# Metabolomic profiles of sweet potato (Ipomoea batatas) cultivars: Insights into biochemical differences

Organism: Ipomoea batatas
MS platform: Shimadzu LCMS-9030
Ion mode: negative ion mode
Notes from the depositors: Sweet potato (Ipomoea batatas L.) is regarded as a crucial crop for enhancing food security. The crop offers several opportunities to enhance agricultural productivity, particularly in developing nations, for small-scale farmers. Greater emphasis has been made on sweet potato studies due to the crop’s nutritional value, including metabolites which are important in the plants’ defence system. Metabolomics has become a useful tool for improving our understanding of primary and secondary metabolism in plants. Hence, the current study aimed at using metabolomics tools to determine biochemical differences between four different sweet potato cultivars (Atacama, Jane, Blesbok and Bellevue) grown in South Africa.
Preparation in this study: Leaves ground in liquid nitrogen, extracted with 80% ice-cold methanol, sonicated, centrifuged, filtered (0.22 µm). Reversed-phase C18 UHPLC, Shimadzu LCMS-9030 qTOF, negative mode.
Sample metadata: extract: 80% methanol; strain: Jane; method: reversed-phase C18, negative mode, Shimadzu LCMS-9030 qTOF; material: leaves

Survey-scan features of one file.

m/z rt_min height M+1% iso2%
413.219 4.42 1.1e3 - -
701.276 4.42 1.1e3 - -
632.211 4.42 2.6e3 - -
495.236 4.42 1.2e3 - -
617.224 4.42 1.0e3 - -
597.264 4.42 8.8e2 - -
551.251 4.42 8.8e2 - -
451.209 4.43 2.1e3 - -
495.260 4.43 1.8e3 - -
370.172 4.43 1.7e3 - -
550.239 4.43 1.6e3 - -
531.282 4.43 1.5e3 - -
673.252 4.43 1.4e3 - -
315.100 4.43 1.0e3 - -
685.253 4.43 9.0e2 - -
407.139 4.43 2.0e3 - -
417.066 4.43 1.5e3 - -
665.415 4.43 1.3e3 - -
281.106 4.43 1.3e3 - -
513.270 4.43 9.7e2 - -
516.240 4.43 9.4e2 - -
559.266 4.43 9.2e2 - -
757.275 4.43 8.8e2 - -
371.139 4.43 1.1e3 - -
929.463 4.44 1.2e3 - -
531.115 4.44 8.9e2 - -
495.251 4.44 1.8e3 - -
633.209 4.44 1.4e3 - -
293.107 4.45 1.5e3 - -
523.277 4.45 1.5e3 39 -
515.623 4.46 1.6e3 - -
649.277 4.46 1.2e3 - -
659.236 4.46 1.1e3 - -
605.318 4.46 1.1e3 - -
623.302 4.46 1.1e3 - -
469.116 4.46 9.8e2 - -
449.195 4.46 9.1e2 - -
613.248 4.46 1.1e3 - -
707.272 4.46 9.6e2 - -
679.243 4.46 9.4e2 - -
495.241 4.47 1.8e3 - -
583.217 4.47 1.6e3 - -
699.346 4.47 1.2e3 - -
357.062 4.47 2.3e3 21 -
659.330 4.47 2.1e3 43 -
711.354 4.47 9.4e2 - -
401.088 4.47 2.0e3 - -
560.285 4.47 1.1e3 - -
553.228 4.48 3.5e3 - -
804.319 4.48 1.1e3 - -
494.305 4.48 9.8e2 - -
537.200 4.48 1.9e3 38 -
686.292 4.48 1.9e3 - -
941.645 4.48 1.7e3 - -
225.150 4.48 1.4e3 - -
441.250 4.48 1.2e3 - -
681.278 4.48 1.2e3 - -
444.233 4.48 1.1e3 - -
495.229 4.48 1.1e3 - -
679.258 4.48 1.0e3 - -
555.241 4.48 9.2e2 - -
515.262 4.49 3.1e3 - -
871.456 4.49 1.7e3 44 -
533.297 4.49 1.4e3 - -
643.241 4.49 1.3e3 - -
749.342 4.49 1.3e3 - -
554.231 4.49 1.2e3 - -
815.392 4.49 1.3e3 - -
536.372 4.49 9.4e2 - -
493.211 4.50 1.4e3 - -
581.226 4.50 2.0e3 - -
383.139 4.50 1.5e3 - -
446.249 4.50 2.8e3 37 -
803.317 4.50 2.0e3 - -
419.229 4.50 1.8e3 - -
697.337 4.50 1.3e3 - -
809.327 4.50 1.3e3 - -
390.193 4.51 2.9e3 36 -
887.429 4.51 1.1e3 - -
599.275 4.51 1.9e3 - -
509.238 4.51 1.1e3 - -
627.260 4.51 1.1e3 - -
525.200 4.51 9.6e2 - -
443.229 4.51 3.0e3 - -
491.287 4.51 2.2e3 - -
611.329 4.51 1.3e3 - -
615.250 4.51 1.2e3 - -
594.228 4.51 1.1e3 - -
469.171 4.52 1.8e3 - -
425.182 4.52 1.2e3 - -
669.260 4.52 9.4e2 - -
357.192 4.52 8.9e2 - -
803.372 4.52 9.1e2 - -
453.226 4.52 1.4e3 - -
535.276 4.52 1.2e3 - -
623.234 4.52 1.2e3 - -
209.095 4.53 1.9e3 - -
499.159 4.53 1.0e3 - -
593.225 4.53 3.0e3 - -
449.276 4.53 2.8e3 31 -
714.365 4.53 9.0e2 - -
328.221 4.53 3.2e3 - -
385.093 4.53 1.1e3 - -
509.239 4.53 1.0e3 - -
395.206 4.54 1.8e3 - -
905.425 4.54 1.6e3 - -
743.371 4.54 1.3e3 - -
227.129 4.55 3.3e3 - -
701.282 4.55 1.6e3 - -
759.394 4.55 2.3e3 - -
600.295 4.55 1.8e3 - -
551.212 4.55 9.1e2 - -
486.243 4.55 2.5e3 - -
193.087 4.55 1.4e3 - -
825.375 4.55 1.3e3 - -
609.258 4.55 9.0e2 - -
657.261 4.56 1.1e3 - -
631.335 4.56 9.0e2 - -
713.361 4.56 2.3e3 40 -
615.267 4.56 1.2e3 - -
363.195 4.56 1.1e3 - -
515.250 4.56 2.3e3 - -
727.355 4.56 8.8e2 - -
315.127 4.57 3.2e3 - -
241.049 4.57 1.3e3 - -
603.131 4.57 9.6e2 - -
507.225 4.57 1.3e3 - -
515.622 4.57 1.3e3 - -
591.301 4.58 1.0e3 - -
515.233 4.58 9.6e2 - -
515.284 4.58 2.1e3 - -
589.324 4.58 1.6e3 - -
671.402 4.58 1.1e3 - -
661.250 4.59 2.7e3 - -
599.283 4.59 1.3e3 - -
581.271 4.59 1.1e3 - -
415.198 4.60 1.3e3 - -
650.278 4.60 1.0e3 - -
662.254 4.60 1.1e3 - -
242.176 4.61 1.0e3 - -
598.281 4.61 2.5e3 - -
416.208 4.61 2.6e3 34 -
577.194 4.61 1.7e3 - -
650.281 4.61 1.0e3 - -
858.408 4.62 1.3e3 44 -
319.122 4.62 1.2e3 - -
591.300 4.62 8.9e2 - -
671.268 4.62 1.7e3 - -
669.387 4.62 1.2e3 - -
605.090 4.63 1.1e3 - -
857.404 4.63 2.7e3 - -
648.410 4.63 1.2e3 - -
669.255 4.63 3.4e3 - -
678.246 4.63 1.9e3 - -
603.177 4.63 1.2e3 - -
715.260 4.63 1.2e3 - -
638.296 4.63 1.1e3 - -
537.283 4.63 1.0e3 - -
219.051 4.63 9.5e2 - -
697.252 4.63 8.8e2 - -
561.198 4.64 1.6e3 - -
603.134 4.64 1.6e3 - -
697.310 4.64 1.1e3 - -
729.372 4.64 1.8e3 39 -
195.139 4.64 1.1e3 - -
183.139 4.64 1.1e3 - -
641.259 4.64 1.0e3 - -
677.247 4.64 3.3e3 - -
515.253 4.65 1.9e3 - -
349.125 4.65 1.4e3 - -
737.243 4.66 1.1e3 - -
679.250 4.66 9.3e2 - -
635.236 4.66 9.0e2 - -
215.155 4.66 1.3e3 - -
644.365 4.66 1.2e3 - -
453.215 4.66 1.1e3 - -
719.258 4.66 1.1e3 - -
539.215 4.66 9.9e2 - -
770.258 4.66 8.9e2 - -
659.273 4.66 8.8e2 - -
515.235 4.67 9.1e2 - -
645.372 4.67 9.8e2 - -
888.417 4.67 8.8e2 - -
720.265 4.68 1.0e3 - -
625.253 4.68 2.1e3 - -
599.253 4.68 9.9e2 - -
920.445 4.69 3.6e3 34 -
605.319 4.69 8.8e2 - -
713.362 4.69 2.2e3 42 -
961.453 4.70 9.7e2 - -
605.289 4.70 1.8e3 - -
581.286 4.71 9.1e2 - -
588.216 4.72 1.2e3 - -
653.184 4.72 1.2e3 - -
541.208 4.72 9.5e2 - -
661.191 4.72 1.6e3 - -
586.200 4.72 1.4e3 - -
577.185 4.73 1.2e3 - -
329.234 4.73 2.1e3 - -
564.383 4.73 9.6e2 - -
522.245 4.74 1.3e3 - -
225.071 4.74 9.6e2 - -
589.324 4.74 9.9e2 - -
481.202 4.75 3.3e3 33 -
587.211 4.75 2.9e3 - -
799.399 4.75 2.5e3 44 -
322.203 4.75 1.1e3 - -
705.254 4.75 1.1e3 - -
729.268 4.75 9.8e2 - -
684.277 4.75 1.4e3 - -
225.067 4.75 1.0e3 - -
537.264 4.76 1.1e3 - -
365.164 4.76 1.1e3 - -
515.249 4.76 1.8e3 33 -
603.127 4.76 1.0e3 - -
647.417 4.76 1.8e3 - -
661.248 4.76 1.1e3 - -
564.343 4.76 1.1e3 - -
519.108 4.77 1.2e3 - -
670.258 4.77 1.2e3 - -
728.267 4.77 2.3e3 - -
819.367 4.77 1.0e3 - -
947.436 4.78 1.1e3 - -
683.274 4.78 3.1e3 - -
531.225 4.78 1.2e3 - -
737.243 4.78 9.3e2 - -
889.430 4.78 2.1e3 - -
575.215 4.79 2.5e3 40 -
585.273 4.79 1.1e3 - -
913.468 4.79 1.0e3 - -
629.225 4.79 1.1e3 - -
786.386 4.79 1.0e3 - -
678.234 4.79 1.0e3 - -
890.435 4.80 1.0e3 - -
591.303 4.80 9.9e2 - -
775.354 4.80 2.6e3 31 41
495.225 4.80 9.5e2 - -
659.273 4.80 9.1e2 - -
571.401 4.81 1.5e3 46 40
785.383 4.82 2.3e3 - -
539.214 4.82 1.4e3 53 -
563.355 4.82 8.9e2 - -
619.263 4.82 1.5e3 49 -
727.377 4.82 2.3e3 39 -
663.248 4.82 1.1e3 - -
453.214 4.82 1.1e3 - -
522.248 4.83 2.4e3 38 -
489.214 4.83 1.3e3 - -
582.289 4.84 1.3e3 - -
285.207 4.84 1.9e3 - -
507.224 4.86 1.1e3 - -
583.277 4.86 1.0e3 - -
620.261 4.86 9.5e2 - -
287.223 4.86 3.4e3 23 -
559.264 4.86 2.2e3 - -
538.235 4.87 1.1e3 - -
239.129 4.87 2.1e3 - -
223.110 4.87 1.8e3 - -
236.106 4.87 2.3e3 - -
361.164 4.88 3.2e3 27 -
598.281 4.88 2.7e3 - -
351.135 4.88 1.2e3 - -
551.214 4.88 1.8e3 40 -
559.255 4.88 1.2e3 - -
610.301 4.88 1.1e3 - -
537.262 4.89 1.8e3 - -
465.214 4.89 9.1e2 - -
221.154 4.90 1.1e3 - -
515.250 4.90 1.1e3 - -
749.340 4.90 9.1e2 - -
599.283 4.91 1.1e3 - -
663.267 4.91 1.0e3 - -
442.191 4.92 2.4e3 27 -
309.171 4.94 9.5e2 - -
515.237 4.96 1.1e3 - -
889.431 4.97 1.8e3 - -
311.186 4.97 1.1e3 - -
453.226 4.97 8.8e2 - -
563.278 4.98 1.3e3 - -
463.255 4.98 1.3e3 - -
505.266 4.98 1.5e3 - -
971.487 4.98 1.3e3 - -
993.471 4.98 1.1e3 - -
583.216 4.98 2.3e3 39 -
727.377 4.98 1.3e3 35 -
509.238 4.99 1.8e3 34 -
490.263 4.99 1.1e3 - -
890.434 4.99 1.1e3 - -
621.215 4.99 1.9e3 36 -
441.250 4.99 1.0e3 - -
543.199 5.00 1.1e3 - -
972.491 5.00 9.0e2 - -
194.082 5.00 1.7e3 - -
487.407 5.02 1.3e3 - -
727.242 5.04 1.4e3 - -
446.248 5.05 2.4e3 - -
435.216 5.06 2.1e3 - -
507.218 5.06 1.1e3 - -
571.314 5.09 1.1e3 - -
573.328 5.09 1.1e3 - -
563.277 5.12 2.3e3 - -
515.262 5.12 1.4e3 - -
737.362 5.13 1.9e3 41 -
661.277 5.13 1.2e3 - -
564.281 5.13 8.8e2 - -
595.333 5.14 9.5e2 - -
603.282 5.14 3.2e3 37 -
648.275 5.15 2.9e3 - -
691.356 5.17 9.7e2 - -
869.404 5.17 8.8e2 - -
251.165 5.19 8.9e2 - -
477.224 5.20 8.9e2 - -
522.279 5.22 1.3e3 - -
593.131 5.23 3.5e3 35 -
904.450 5.24 1.7e3 - -
903.446 5.26 3.4e3 - -
523.291 5.26 2.7e3 35 -
561.209 5.27 1.3e3 - -
741.392 5.27 3.5e3 37 -
733.345 5.27 1.3e3 - -
549.105 5.28 3.5e3 - -
561.273 5.29 2.2e3 - -
655.441 5.29 1.1e3 - -
653.442 5.30 2.2e3 53 -
468.207 5.30 1.2e3 - -
550.108 5.30 1.1e3 - -
632.389 5.30 1.0e3 - -
663.471 5.30 8.9e2 - -
631.386 5.32 2.8e3 - -
253.103 5.34 1.3e3 - -
431.185 5.37 1.3e3 - -
565.278 5.38 1.4e3 33 -
575.308 5.40 2.4e3 38 -
593.265 5.41 3.1e3 32 -
354.226 5.41 1.3e3 - -
287.242 5.41 1.2e3 - -
377.195 5.43 1.5e3 - -
497.276 5.44 1.1e3 - -
310.211 5.44 1.9e3 - -
469.222 5.45 1.5e3 - -
479.265 5.47 1.1e3 - -
450.258 5.51 3.1e3 25 -
471.237 5.51 1.3e3 - -
360.276 5.51 2.1e3 - -
505.281 5.52 1.9e3 40 -
325.202 5.52 3.1e3 - -
387.287 5.52 1.2e3 - -
471.260 5.54 2.5e3 - -
429.250 5.56 1.4e3 - -
447.135 5.57 2.1e3 - -
507.296 5.57 1.1e3 - -
469.244 5.60 1.3e3 - -
633.402 5.61 1.8e3 52 -
693.335 5.61 1.5e3 - -
499.292 5.63 1.2e3 - -
987.468 5.63 1.0e3 74 -
233.155 5.67 2.1e3 24 -
629.227 5.68 1.4e3 - -
311.223 5.68 1.0e3 - -
360.276 5.68 2.0e3 29 -
717.293 5.69 1.0e3 63 -
112.985 5.71 1.4e3 - -
629.261 5.72 1.2e3 - -
693.336 5.73 1.8e3 - -
631.277 5.74 3.1e3 33 -
291.196 5.74 1.8e3 - -
471.261 5.74 2.3e3 - -
587.287 5.75 1.5e3 40 -
825.414 5.75 1.2e3 - -
472.264 5.75 9.2e2 - -
221.155 5.76 1.3e3 - -
432.248 5.77 1.9e3 - -
434.264 5.80 1.0e3 - -
463.271 5.80 1.1e3 - -
433.259 5.81 3.1e3 - -
269.131 5.88 1.3e3 - -
353.179 5.90 1.1e3 - -
707.351 5.90 1.7e3 - -
277.144 5.91 1.1e3 - -
315.254 5.91 1.5e3 30 -
695.350 5.94 1.0e3 - -
673.216 5.98 9.0e2 - -
461.232 6.00 2.0e3 - -
361.200 6.00 2.8e3 - -
531.282 6.00 1.3e3 - -
741.147 6.01 1.8e3 48 -
429.187 6.01 1.0e3 - -
393.137 6.01 1.4e3 - -
275.202 6.02 1.1e3 - -
295.218 6.02 9.0e2 - -
291.197 6.04 1.9e3 - -
707.351 6.04 2.5e3 36 -
494.285 6.05 2.7e3 - -
709.322 6.05 1.1e3 - -
673.344 6.05 1.2e3 - -
695.351 6.06 1.2e3 - -
529.249 6.07 1.5e3 - -
531.259 6.07 1.1e3 - -
250.145 6.09 3.0e3 - -
341.179 6.09 9.6e2 - -
